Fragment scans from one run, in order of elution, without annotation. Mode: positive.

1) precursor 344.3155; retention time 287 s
{"MZ": [109.1014, 112.0758, 121.1014, 123.1169, 242.2476, 270.1703, 276.2683, 278.2837, 288.2679, 290.2837, 291.2671, 306.2784, 308.2941, 326.3047], "relInt": [3, 2, 1, 2, 3, 1, 1, 21, 5, 8, 2, 14, 100, 2]}

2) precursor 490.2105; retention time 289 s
{"MZ": [105.0337, 106.0373, 149.0596, 150.0629, 179.0016, 195.0491, 197.0118, 215.0222, 229.0742, 247.0846, 249.0432, 263.0923, 267.0535, 269.1050, 273.0769, 285.0638, 319.0472, 327.0522, 334.0954, 345.0641, 351.1834, 353.0685, 353.1974, 371.0796, 372.0830, 389.0892, 397.0968, 421.1534, 475.1055, 476.1096], "relInt": [81, 3, 100, 4, 2, 2, 9, 3, 4, 2, 2, 3, 15, 2, 5, 4, 1, 3, 73, 5, 1, 2, 1, 29, 2, 4, 2, 2, 82, 7]}

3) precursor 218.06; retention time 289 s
{"MZ": [105.0338, 106.0371, 160.9908, 179.0014, 197.0119, 198.0146, 215.0224], "relInt": [100, 3, 2, 12, 51, 2, 16]}

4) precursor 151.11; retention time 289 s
{"MZ": [105.0337, 106.0370, 107.0394, 151.1109], "relInt": [74, 55, 100, 7]}

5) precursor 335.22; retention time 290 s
{"MZ": [105.0337, 106.0370, 107.0394, 149.0595, 150.0628, 151.0648, 152.0673, 160.9898, 179.0011, 180.0047, 197.0118, 198.0151, 215.0222, 216.0255, 223.0276, 249.0420, 267.0533, 268.0567, 269.0568, 285.0643, 286.0675, 301.0377, 327.0532, 328.0572, 335.2185], "relInt": [100, 31, 3, 88, 45, 14, 6, 1, 6, 2, 29, 8, 8, 3, 1, 1, 11, 7, 2, 3, 2, 1, 2, 2, 18]}

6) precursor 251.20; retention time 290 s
{"MZ": [105.0703, 107.0858, 109.0656, 109.1015, 117.0700, 119.0858, 121.0652, 121.1012, 123.0809, 123.1170, 131.0858, 133.1014, 135.0801, 135.1168, 137.0961, 137.1323, 145.1012, 147.1173, 149.0959, 149.1320, 151.1119, 153.1271, 159.1159, 163.1114, 167.1065, 173.1322, 177.1274, 181.1221, 191.1429, 191.1791, 195.1381, 199.0457, 205.1948, 215.1792, 233.1900, 251.2008], "relInt": [12, 57, 5, 71, 6, 18, 4, 100, 5, 53, 22, 21, 20, 90, 6, 33, 30, 19, 42, 38, 6, 4, 28, 39, 12, 19, 19, 21, 5, 34, 17, 4, 6, 34, 25, 42]}

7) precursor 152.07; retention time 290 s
{"MZ": [105.0338, 106.0371, 107.0396, 108.0414, 152.0675], "relInt": [6, 22, 9, 24, 100]}

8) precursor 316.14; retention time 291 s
{"MZ": [105.0338, 106.0371, 149.0596, 150.0629], "relInt": [24, 15, 100, 97]}

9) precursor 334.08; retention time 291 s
{"MZ": [105.0338, 106.0370, 149.0596, 150.0629, 151.0651, 160.9903, 179.0013, 197.0119, 215.0226, 223.0278, 249.0426, 267.0536, 285.0639, 301.0381, 319.0484, 327.0536], "relInt": [91, 4, 100, 18, 12, 3, 14, 20, 4, 1, 2, 14, 3, 1, 1, 4]}

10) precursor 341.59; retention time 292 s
{"MZ": [105.0337, 105.0699, 106.0372, 149.0596, 150.9840, 182.9738, 194.9738, 212.9840, 220.9890, 237.0047, 238.9997, 263.0193, 265.0154, 281.0317, 282.0316, 283.0257, 317.0106], "relInt": [100, 1, 2, 79, 8, 3, 2, 7, 7, 1, 17, 1, 15, 3, 1, 26, 1]}

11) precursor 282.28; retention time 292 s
{"MZ": [100.0761, 107.0858, 109.1014, 110.0964, 111.1171, 121.1013, 123.1169, 135.1167, 137.1324, 149.1324, 184.2057, 211.9760, 252.2681, 264.2681, 265.2523, 282.2787], "relInt": [1, 3, 4, 1, 1, 4, 1, 2, 1, 1, 1, 1, 24, 20, 1, 100]}

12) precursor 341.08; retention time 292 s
{"MZ": [105.0337, 105.0701, 106.0372, 109.1014, 135.1160, 148.9885, 149.0596, 150.0629, 180.9782, 192.9780, 198.9892, 210.9887, 211.9872, 218.9938, 237.0044, 263.0198, 264.0197, 280.2626, 281.0304, 282.0306, 282.2783, 315.0144], "relInt": [100, 1, 2, 1, 1, 8, 82, 2, 3, 3, 1, 8, 2, 8, 17, 16, 2, 6, 26, 2, 1, 2]}

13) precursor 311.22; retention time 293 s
{"MZ": [105.0703, 107.0857, 109.0651, 109.1014, 111.0808, 119.0857, 121.1012, 123.0806, 123.1168, 125.0960, 127.1117, 131.0857, 133.1013, 135.1169, 137.0961, 145.1008, 147.1168, 149.0961, 151.1117, 155.1064, 159.1169, 161.0958, 161.1326, 163.1114, 165.1271, 173.1327, 177.1273, 187.1116, 191.1430, 223.1331, 229.1949, 247.2044, 251.2008, 257.1893, 275.1998, 293.2106], "relInt": [17, 24, 11, 53, 24, 47, 23, 27, 12, 18, 12, 18, 42, 22, 63, 20, 20, 20, 39, 100, 18, 13, 11, 21, 11, 11, 27, 12, 11, 15, 14, 15, 16, 15, 56, 95]}

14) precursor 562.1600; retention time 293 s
{"MZ": [105.0336, 149.0593, 161.8938, 195.0808, 227.1265, 276.8163, 287.3381, 330.1759, 345.2036, 346.2068, 381.1084, 422.4912, 442.2025, 445.2501, 446.2544, 464.2760, 502.2247], "relInt": [34, 33, 16, 15, 36, 16, 17, 21, 27, 100, 18, 16, 22, 20, 32, 18, 33]}

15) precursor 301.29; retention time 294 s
{"MZ": [107.0857, 109.1013, 111.1172, 117.0181, 121.1012, 122.1049, 123.1165, 133.1012, 135.1165, 147.1165, 149.1322, 155.0699, 173.1325, 227.1270, 240.2316, 252.2688, 253.2715, 265.2713, 273.2240, 283.2818], "relInt": [3, 6, 1, 4, 4, 1, 3, 4, 5, 2, 1, 1, 1, 2, 9, 2, 26, 18, 3, 100]}

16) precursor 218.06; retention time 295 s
{"MZ": [105.0338, 106.0372, 160.9901, 179.0013, 197.0119, 198.0153, 215.0224], "relInt": [100, 2, 2, 12, 46, 2, 15]}

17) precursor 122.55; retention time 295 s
{"MZ": [100.0246, 105.0339, 105.0705, 105.9035, 116.9663, 117.9661], "relInt": [22, 100, 23, 15, 78, 19]}

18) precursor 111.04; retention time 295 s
{"MZ": [106.0155, 107.0288], "relInt": [100, 92]}

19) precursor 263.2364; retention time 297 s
{"MZ": [105.0701, 107.0858, 109.1014, 111.0805, 111.1171, 113.0961, 119.0856, 121.1013, 123.0807, 123.1169, 127.1114, 133.1012, 135.1167, 137.0958, 137.1323, 141.1270, 147.1166, 149.1323, 151.1112, 151.1480, 161.1322, 163.1477, 165.1270, 165.1637, 175.1479, 177.1634, 179.1791, 181.1585, 189.1633, 191.1788, 203.1794, 205.1947, 217.1954, 219.2104, 245.2259, 263.2364], "relInt": [15, 19, 51, 4, 3, 4, 21, 29, 5, 29, 3, 31, 24, 6, 11, 3, 28, 22, 5, 11, 27, 21, 4, 14, 22, 7, 8, 2, 13, 2, 6, 5, 5, 8, 100, 89]}

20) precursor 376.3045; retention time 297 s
{"MZ": [101.0601, 102.0555, 105.0340, 107.0857, 109.1015, 114.0552, 118.0500, 118.0863, 121.1013, 125.0964, 132.0656, 135.1168, 149.0596, 149.1322, 155.1064, 159.1167, 165.1270, 173.1173, 177.1272, 255.2319, 265.2512, 268.2626, 276.2687, 277.2161, 282.2785, 294.2776, 310.2733, 312.2891, 322.2731, 328.2840, 340.2842, 358.2939, 376.3056], "relInt": [2, 3, 3, 2, 4, 4, 100, 4, 2, 3, 2, 2, 18, 2, 3, 3, 2, 4, 2, 3, 2, 1, 2, 2, 11, 5, 14, 12, 9, 2, 16, 12, 10]}

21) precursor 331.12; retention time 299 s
{"MZ": [105.0337, 121.0285, 149.0596, 165.0544], "relInt": [27, 40, 100, 84]}

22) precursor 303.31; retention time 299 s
{"MZ": [109.1014, 110.1047, 111.1168, 112.1202, 123.1169, 124.1202, 241.2713, 254.2837, 255.2871, 267.2870, 285.2976, 303.3084], "relInt": [6, 4, 1, 1, 2, 2, 5, 1, 24, 19, 100, 5]}

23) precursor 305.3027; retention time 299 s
{"MZ": [212.2370, 213.2403, 305.3027], "relInt": [10, 20, 100]}

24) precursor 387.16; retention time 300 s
{"MZ": [109.1011, 136.9213, 154.9318, 172.9425, 190.9530, 208.9637, 261.1736, 305.1073, 323.1192, 341.1299, 359.1403], "relInt": [1, 13, 31, 78, 50, 2, 2, 3, 29, 100, 12]}

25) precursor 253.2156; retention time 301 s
{"MZ": [105.0702, 107.0858, 109.0649, 109.1014, 111.1171, 119.0855, 121.1011, 123.0805, 123.1169, 125.0962, 125.1325, 133.1011, 135.1168, 137.0961, 137.1323, 139.1114, 141.0905, 147.1166, 149.1325, 151.1116, 151.1483, 153.0909, 153.1274, 161.1322, 163.1483, 165.1272, 167.1068, 175.1478, 177.1634, 179.1430, 189.1632, 191.1785, 193.1582, 193.1951, 217.1948, 235.2052], "relInt": [25, 30, 3, 50, 30, 33, 38, 10, 30, 9, 7, 54, 35, 18, 24, 12, 3, 48, 14, 17, 19, 6, 9, 44, 7, 21, 11, 17, 6, 11, 8, 13, 3, 26, 100, 48]}

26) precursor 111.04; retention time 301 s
{"MZ": [105.0450], "relInt": [100]}

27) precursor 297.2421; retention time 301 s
{"MZ": [105.0701, 107.0858, 109.1014, 111.0807, 119.0856, 121.1012, 123.1169, 125.0960, 127.1118, 131.0853, 133.1012, 135.0806, 135.1167, 137.0959, 137.1324, 139.1118, 141.1273, 145.1010, 147.1169, 149.0962, 149.1321, 151.1475, 153.1272, 159.1168, 161.1323, 163.1114, 163.1482, 167.1429, 169.1223, 173.1320, 181.1585, 187.1480, 233.2258, 243.2104, 261.2210, 279.2315], "relInt": [11, 48, 100, 12, 26, 89, 61, 27, 62, 15, 25, 12, 91, 19, 29, 22, 20, 15, 24, 16, 32, 11, 45, 17, 17, 17, 18, 9, 31, 18, 10, 12, 20, 26, 52, 77]}

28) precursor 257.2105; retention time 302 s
{"MZ": [105.0703, 107.0858, 109.1014, 111.0805, 111.1170, 113.0964, 119.0856, 121.1012, 123.0805, 123.1169, 125.0963, 125.1324, 127.1117, 133.1012, 135.1166, 137.0960, 137.1323, 139.1111, 147.1166, 149.1325, 151.1116, 151.1486, 161.1322, 163.1478, 165.1272, 165.1633, 175.1479, 177.1636, 179.1791, 193.1949, 201.1845, 203.1793, 211.2054, 221.1896, 239.2002, 257.2130], "relInt": [13, 26, 100, 6, 31, 12, 22, 57, 7, 60, 12, 3, 3, 36, 16, 20, 33, 12, 53, 8, 17, 4, 17, 7, 21, 2, 5, 5, 6, 21, 2, 66, 29, 28, 7, 52]}

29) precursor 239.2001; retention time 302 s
{"MZ": [105.0336, 105.0702, 107.0858, 109.0652, 109.1014, 111.0807, 111.1170, 113.0962, 119.0856, 121.1012, 123.0805, 123.1169, 125.0964, 127.0753, 133.1012, 135.1168, 137.0961, 137.1324, 139.1115, 147.1166, 149.1323, 151.1115, 161.1324, 163.1481, 165.1271, 175.1476, 177.1637, 178.1113, 179.1793, 187.1164, 193.1948, 196.1220, 203.1792, 211.2055, 221.1897, 239.2005], "relInt": [10, 19, 27, 6, 97, 5, 28, 5, 28, 50, 10, 53, 8, 6, 47, 16, 27, 31, 9, 51, 9, 17, 19, 9, 15, 8, 11, 7, 18, 11, 22, 12, 100, 19, 42, 6]}

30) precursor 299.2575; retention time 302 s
{"MZ": [105.0700, 107.0857, 109.1014, 111.0807, 111.1170, 119.0856, 121.1012, 123.0804, 123.1169, 125.1323, 133.1012, 135.1168, 137.0957, 137.1324, 141.1272, 147.1166, 149.1324, 151.1116, 151.1480, 155.1429, 161.1322, 163.1478, 165.1266, 165.1637, 169.1586, 175.1478, 179.1429, 181.1586, 189.1637, 193.1588, 207.1746, 235.2410, 245.2259, 253.2523, 263.2363, 281.2465], "relInt": [17, 40, 94, 13, 43, 35, 40, 10, 86, 12, 53, 33, 18, 44, 100, 47, 28, 19, 15, 97, 40, 24, 13, 13, 11, 23, 10, 8, 17, 9, 9, 17, 60, 27, 30, 9]}

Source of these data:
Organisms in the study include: Homo sapiens, Felis catus
Instrument: qExactive
Extract: 70% methanol swab extract
Method: C18 reversed phase, positive mode, QExactive, data-dependent MS/MS
Project: Fermentation Festival Samples GNPS
MassIVE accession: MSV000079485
